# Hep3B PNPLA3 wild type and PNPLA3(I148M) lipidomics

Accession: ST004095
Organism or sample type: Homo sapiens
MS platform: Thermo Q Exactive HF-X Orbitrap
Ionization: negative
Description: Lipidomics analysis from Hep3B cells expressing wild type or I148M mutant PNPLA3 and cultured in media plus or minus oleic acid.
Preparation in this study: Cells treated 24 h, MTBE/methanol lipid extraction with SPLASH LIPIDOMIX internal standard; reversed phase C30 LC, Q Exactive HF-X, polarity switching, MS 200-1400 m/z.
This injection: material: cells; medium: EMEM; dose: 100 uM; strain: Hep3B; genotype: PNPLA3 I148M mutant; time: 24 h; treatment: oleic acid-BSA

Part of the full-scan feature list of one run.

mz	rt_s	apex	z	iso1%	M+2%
316.948	52	7.2e5	1	7	-
328.979	52	6.7e5	1	12	9
244.908	53	4.3e5	1	8	98
305.118	57	6.8e5	1	21	-
429.080	57	4.9e5	1	28	-
227.071	57	4.3e5	1	16	-
265.148	68	1.5e6	1	12	4
309.174	76	4.5e5	1	16	99
309.174	91	5.2e5	1	16	-
555.273	96	4.1e5	1	31	7
293.179	108	4.1e5	1	16	4
325.184	109	4.2e5	1	19	5
538.315	114	4.5e5	1	27	6
500.278	115	5.5e5	1	29	5
509.288	134	2.2e6	1	26	5
540.331	154	1.1e7	1	27	6
480.310	154	1.2e6	1	25	8
452.278	158	3.1e6	1	23	4
513.369	162	1.3e6	1	27	6
573.390	163	1.3e7	1	32	6
572.384	163	8.5e5	-	-	-
566.346	164	4.3e6	1	31	6
506.325	164	4.7e5	1	26	-
485.338	166	6.2e6	1	26	4
248.960	167	2.7e6	1	5	-
478.294	168	5.2e6	1	27	4
226.978	168	4.6e5	-	-	-
554.346	192	4.1e5	1	33	6
226.978	222	4.5e5	1	5	-
303.233	227	4.5e5	1	21	3
508.341	238	1.1e6	1	26	5
568.362	239	1.1e7	1	30	7
248.960	243	4.4e6	1	5	-
480.310	244	7.7e6	1	25	5
401.291	244	1.9e6	1	22	4
469.278	244	6.9e5	1	22	-
594.378	245	5.0e5	1	34	8
506.325	250	4.5e5	1	32	-
813.598	321	3.7e6	1	50	14
859.588	324	1.4e6	1	62	24
384.935	324	6.6e5	1	9	-
248.960	327	6.8e6	1	5	-
226.978	329	7.0e5	-	-	-
327.254	329	6.8e5	1	23	-
281.249	329	7.1e6	1	20	2
381.174	329	2.5e6	1	27	-
762.600	329	2.3e6	1	46	13
397.169	329	1.7e6	1	28	3
725.642	329	1.5e6	1	49	13
735.582	329	9.1e5	1	53	34
563.504	329	6.3e5	1	40	15
742.632	329	5.7e5	1	39	14
745.611	330	5.2e6	1	48	13
357.280	330	4.7e5	1	26	-
311.169	330	4.4e5	1	18	-
793.629	332	8.3e5	1	55	-
465.304	357	2.2e6	1	31	3
813.598	373	1.1e6	1	50	15
492.346	405	5.7e5	1	26	-
226.978	425	6.0e5	-	-	-
762.601	428	5.8e5	1	48	15
813.598	429	3.1e6	1	53	14
745.611	429	1.5e6	1	55	15
859.588	429	1.3e6	1	63	24
793.629	429	9.4e5	1	49	14
384.935	429	5.4e5	1	9	-
725.642	429	5.3e5	1	50	12
309.280	429	4.9e5	1	23	-
865.503	450	5.2e6	1	55	17
793.629	450	4.6e5	-	-	-
791.488	464	1.1e6	1	64	23
841.503	465	5.8e5	1	54	20
867.519	473	4.8e5	1	62	19
817.503	475	1.3e6	1	52	13
776.500	485	1.5e6	1	48	16
867.519	499	5.8e5	1	59	18
228.905	500	4.8e5	-	-	-
793.503	503	1.4e6	1	49	16
381.338	505	5.2e5	1	25	-
769.503	512	8.5e5	1	46	13
793.503	526	1.9e6	1	51	-
226.978	527	7.9e5	1	8	-
248.960	528	4.7e6	-	-	-
734.477	529	8.3e5	1	45	9
1066.653	529	6.0e5	1	58	18
823.533	530	8.3e5	-	-	-
855.503	530	6.4e5	1	54	17
719.488	533	1.2e6	1	40	11
769.572	534	1.5e6	1	45	14
701.584	535	6.3e5	1	47	14
904.601	535	4.3e5	1	49	-
819.519	537	4.5e7	1	51	15
745.610	537	3.0e6	1	50	12
887.506	537	1.2e6	1	56	14
725.642	537	1.1e6	1	43	13
955.493	537	4.4e5	1	59	18
813.598	538	5.4e6	1	53	15
881.519	538	3.2e6	1	55	17
793.629	538	1.7e6	1	50	17
859.588	538	8.2e5	1	59	21
719.535	539	7.8e6	1	44	10
659.513	539	5.7e5	1	34	-
620.451	539	5.6e5	1	46	-
806.498	548	5.9e5	1	47	14
722.498	551	3.7e6	1	44	11
769.572	551	9.7e5	1	50	-
1151.706	551	5.3e5	1	75	28
813.538	552	5.2e5	1	47	15
745.550	553	1.6e7	1	45	11
745.504	553	7.9e6	1	43	11
685.528	553	9.0e5	1	43	-
795.519	555	3.5e6	1	46	-
734.477	556	1.7e6	1	45	12
778.515	559	3.5e6	1	48	16
821.534	562	2.7e6	-	-	-
848.545	565	2.9e6	1	50	15
940.567	565	6.2e5	1	59	25
771.519	566	8.6e6	1	49	13
881.519	566	2.0e6	1	50	19
760.492	567	3.4e6	1	48	13
797.534	568	6.3e5	-	-	-
742.549	570	5.2e5	1	37	12
748.514	570	1.2e7	1	45	12
798.530	570	1.5e6	1	46	-
816.502	571	4.8e5	1	41	11
907.535	573	2.6e6	1	55	20
806.498	577	3.4e6	1	51	16
804.531	577	6.0e5	1	45	-
710.477	578	9.5e5	1	42	11
832.514	584	4.6e6	-	-	-
857.519	587	1.3e7	1	52	15
693.472	587	4.5e5	1	38	-
1271.747	588	1.4e6	1	68	31
786.507	588	6.9e5	1	52	14
673.528	588	5.9e5	1	45	-
733.551	589	9.3e6	1	47	10
736.493	589	4.2e6	1	47	12
759.519	589	1.8e6	1	47	14
774.530	589	1.6e7	1	46	12
686.477	589	8.7e5	1	41	-
842.517	589	4.7e5	-	-	-
714.508	589	4.2e5	1	43	20
797.534	590	1.8e6	-	-	-
821.534	591	3.0e6	1	55	15
819.519	592	4.3e5	1	62	-
833.519	593	4.5e6	1	45	14
883.535	594	6.1e7	1	51	16
951.522	594	1.5e6	1	51	17
762.600	594	4.1e5	1	56	-
719.487	595	2.8e6	1	42	12
1768.074	595	5.3e5	1	115	53
782.498	598	4.5e6	1	48	14
732.483	598	4.2e6	1	42	11
909.551	599	1.5e6	1	60	21
248.960	600	2.8e6	-	-	-
736.518	602	1.1e6	1	41	10
712.493	602	8.7e5	1	54	-
800.545	603	4.2e6	1	50	14
859.535	605	2.7e6	1	50	15
808.514	605	1.2e7	1	52	14
758.498	605	3.7e6	1	45	12
745.503	606	3.8e6	1	43	-
769.503	607	4.8e5	1	50	-
824.546	608	1.6e7	1	51	15
892.533	608	6.0e5	1	48	-
764.521	608	4.5e5	1	40	-
1068.669	611	8.1e6	1	57	22
834.529	611	9.3e5	1	48	-
1022.662	611	5.6e5	1	56	18
1136.656	611	4.5e5	1	68	23
762.531	614	1.4e6	1	46	-
795.519	614	1.4e6	1	48	-
850.561	615	1.0e7	1	53	16
736.493	617	1.9e7	1	47	12
828.563	617	1.7e6	1	41	13
784.514	617	1.4e6	1	49	-
821.535	617	7.2e5	1	68	-
804.480	617	5.9e5	1	51	-
823.550	618	1.2e6	-	-	-
847.550	620	8.8e5	1	52	-
812.546	620	5.4e5	1	53	11
859.535	623	1.6e6	1	50	-
830.495	623	1.3e6	1	50	-
719.587	623	6.1e5	1	52	-
762.508	623	4.4e7	1	47	13
747.519	623	1.1e7	1	45	12
731.622	624	1.6e6	-	-	-
771.519	625	1.3e6	1	48	-
293.176	625	4.3e5	-	-	-
883.535	627	5.4e6	1	52	-
554.479	627	2.8e6	1	39	8
622.467	627	2.5e6	1	43	9
820.514	627	4.5e5	1	59	-
827.564	628	1.0e6	-	-	-
729.616	629	1.1e7	1	49	-
797.603	629	1.0e7	1	50	14
746.611	629	2.1e6	1	38	10
906.617	629	1.2e6	1	50	17
843.593	629	1.1e6	1	72	32
838.561	629	5.9e5	1	45	17
724.493	629	5.4e5	1	43	-
777.634	630	1.9e6	1	46	15
885.550	630	6.3e6	1	54	18
788.546	630	2.3e6	1	52	17
753.542	630	6.7e5	1	43	-
383.353	631	5.5e5	1	24	-
709.647	632	3.3e6	1	53	13
745.611	632	2.9e6	-	-	-
841.521	632	2.0e6	1	42	13
725.642	632	1.4e6	1	54	-
849.566	632	5.5e5	-	-	-
909.508	632	4.9e5	1	61	-
773.534	633	1.4e8	1	47	13
1548.074	633	1.5e6	1	96	47
231.931	633	6.5e5	-	-	-
871.535	635	2.8e6	1	44	16
1476.100	635	1.8e6	1	92	44
738.508	635	1.3e6	1	41	-
784.514	635	1.2e6	1	56	18
750.507	636	1.2e6	1	55	15
877.524	638	4.7e5	1	46	-
747.567	638	1.1e8	1	45	12
687.544	638	6.5e6	1	46	10
815.554	638	2.5e6	1	48	13
740.547	639	1.5e7	1	43	11
797.603	639	5.4e6	1	56	14
1450.133	639	2.5e6	1	91	42
808.511	639	1.0e6	-	-	-
739.543	640	1.0e6	-	-	-
1443.111	640	5.7e5	1	82	31
580.495	642	5.1e6	1	40	8
810.529	642	1.1e6	1	50	-
534.489	643	4.4e5	1	35	-
648.482	645	4.9e6	1	43	10
777.634	645	8.9e5	1	52	18
850.561	645	1.1e7	1	51	17
747.610	646	5.8e5	-	-	-
773.535	647	2.1e7	1	46	13
659.514	647	2.5e6	1	43	10
729.616	648	6.5e6	1	47	13
248.960	648	6.1e6	1	5	-
782.638	648	5.7e6	1	50	13
709.647	648	1.3e6	-	-	-
733.503	648	9.5e5	1	39	-
365.342	648	9.3e5	1	23	-
796.516	648	5.0e5	-	-	-
799.550	649	1.2e7	1	51	-
738.509	649	1.6e6	1	50	15
761.531	649	8.5e5	-	-	-
562.229	649	4.4e5	-	-	-
505.351	649	4.1e5	1	30	-
235.926	650	3.5e6	-	-	-
249.978	650	1.4e6	-	-	-
561.228	650	7.3e5	-	-	-
726.509	650	7.2e5	1	43	14
560.229	650	5.7e5	-	-	-
557.229	650	5.1e5	1	21	59
732.497	650	4.7e5	-	-	-
750.530	651	2.7e7	1	46	11
744.564	651	1.2e7	1	46	12
759.519	651	1.9e6	1	44	-
698.558	651	1.6e6	1	41	13
690.508	651	8.2e5	-	-	-
563.228	651	7.7e5	1	36	45
797.537	651	5.9e5	1	63	-
806.541	651	4.4e5	1	55	28
231.931	652	2.5e6	-	-	-
712.493	652	8.7e5	1	45	14
311.169	652	4.7e5	-	-	-
762.509	653	5.3e7	1	49	13
876.577	653	6.8e6	1	55	17
830.496	653	1.2e6	1	45	14
818.518	653	7.7e5	1	48	18
797.603	654	3.1e6	1	51	11
812.551	654	2.5e6	1	48	22
813.598	654	1.5e6	1	52	-
1468.038	654	6.0e5	1	88	34
648.482	654	4.9e5	-	-	-
777.633	654	6.8e5	1	41	-
1494.054	657	9.4e5	1	107	48
1552.038	657	4.5e5	1	69	50
773.582	658	4.7e6	1	49	14
912.569	659	4.5e5	-	-	-
662.477	660	6.9e5	1	36	-
856.512	661	1.5e6	1	51	15
788.524	661	9.4e7	1	51	14
885.550	661	1.6e6	1	62	18
1578.054	661	9.9e5	1	93	52
1520.069	662	2.4e6	1	100	47
1546.087	663	5.2e5	1	120	63
909.548	664	3.8e6	1	51	21
776.611	664	1.0e6	-	-	-
776.629	665	1.1e6	-	-	-
770.280	665	4.5e5	-	-	-
782.887	665	4.4e5	-	-	-
776.546	667	1.5e8	1	46	13
826.561	667	3.7e7	1	53	15
716.523	667	3.8e6	-	-	-
906.503	667	4.3e5	1	43	-
1558.106	668	1.3e6	1	108	-
1508.090	668	2.6e6	1	100	-
844.533	668	2.2e6	1	44	17
894.548	668	5.7e5	1	47	-
717.527	669	1.7e6	1	24	-
688.493	671	9.0e6	1	43	10
1584.122	672	1.1e6	1	93	55
1560.119	672	1.1e6	1	94	-
852.576	673	3.0e7	1	53	16
1534.106	673	2.2e6	1	84	43
742.540	673	2.0e6	1	48	16
787.550	673	1.0e6	1	31	-
920.565	673	4.7e5	1	54	-
792.557	673	4.4e5	1	56	-
734.498	674	1.3e6	1	44	15
871.551	674	7.7e5	-	-	-
860.546	674	6.7e5	-	-	-
1610.137	674	6.3e5	1	93	56
1593.094	675	5.5e5	1	74	36
802.561	676	9.9e7	1	47	13
861.550	676	3.1e7	1	48	15
834.530	676	1.6e7	1	53	17
870.549	676	1.3e6	-	-	-
840.554	676	7.6e5	1	54	-
1619.108	676	4.7e5	1	123	63
749.582	677	4.3e6	1	43	11
806.497	678	1.2e6	-	-	-
1470.053	678	6.3e5	1	91	82
738.509	679	8.9e7	1	45	12
568.495	679	2.1e6	1	42	-
878.592	679	1.2e6	1	53	-
1478.022	679	7.0e5	1	86	-
636.483	679	6.9e5	1	43	-
1496.069	680	1.7e6	1	97	49
1504.038	681	1.0e6	1	89	63
807.499	681	5.5e5	-	-	-
760.514	681	1.5e7	1	45	14
721.503	682	4.1e6	1	46	12
911.566	683	4.0e6	1	53	18
1522.085	683	1.6e6	1	93	53
1643.112	683	1.2e6	1	88	62
214.411	683	6.1e5	-	-	-
877.924	683	6.1e5	-	-	-
893.277	683	5.3e5	-	-	-
231.931	684	2.4e6	-	-	-
1772.104	684	1.2e6	1	112	56
221.387	684	4.2e5	-	-	-
885.551	685	2.0e8	1	52	17
1651.081	685	3.4e6	1	87	53
953.537	685	1.2e6	1	55	-
1634.074	685	6.3e5	1	88	-
764.127	685	6.0e5	3	177	-
764.900	685	4.9e5	1	46	-
214.406	685	4.1e5	-	-	-
764.524	686	2.0e8	1	46	13
1530.054	686	3.2e6	1	93	43
832.511	686	2.0e6	1	55	-
770.719	687	7.7e5	-	-	-
758.404	687	6.7e5	-	-	-
747.519	688	5.6e7	1	46	12
1513.047	688	7.1e5	1	99	67
1548.101	688	6.7e5	1	107	55
1552.054	688	4.9e5	1	77	64
1480.037	688	4.4e5	-	-	-
786.530	689	1.6e7	1	49	14
828.577	692	3.0e7	1	49	14
790.539	692	1.8e7	1	49	14
714.509	694	2.0e7	1	45	-
761.580	694	1.6e6	1	47	-
896.564	694	7.3e5	1	49	14
782.496	694	5.4e5	1	35	-
747.565	694	4.4e5	-	-	-
861.550	695	1.9e6	1	50	14
773.534	697	3.3e7	1	48	13
841.522	697	4.1e5	1	59	-
810.530	698	2.2e7	1	47	14
1482.052	699	4.1e5	1	68	46
740.524	700	5.5e7	1	45	12
808.512	701	1.4e6	1	48	-
746.514	702	3.9e6	-	-	-
836.545	703	6.8e6	1	52	17
764.546	705	4.5e6	1	47	12
797.536	705	2.3e6	1	46	15
873.550	707	7.7e5	1	53	-
797.605	708	4.0e7	1	47	12
772.529	708	1.7e6	-	-	-
865.592	708	1.2e6	1	58	15
737.584	708	9.8e5	1	38	13
796.599	709	2.5e6	-	-	-
752.524	709	1.6e6	1	44	13
878.592	711	1.1e6	1	60	18
790.562	712	1.9e7	1	49	12
824.546	712	6.2e5	1	49	-
1096.700	713	9.5e5	1	67	25
858.550	713	5.8e5	1	50	-
582.510	713	5.6e5	1	37	-
709.552	716	3.8e6	1	41	10
740.524	718	1.2e7	1	46	-
854.592	718	6.3e6	1	50	16
775.550	718	3.6e6	-	-	-
801.566	719	4.8e6	-	-	-
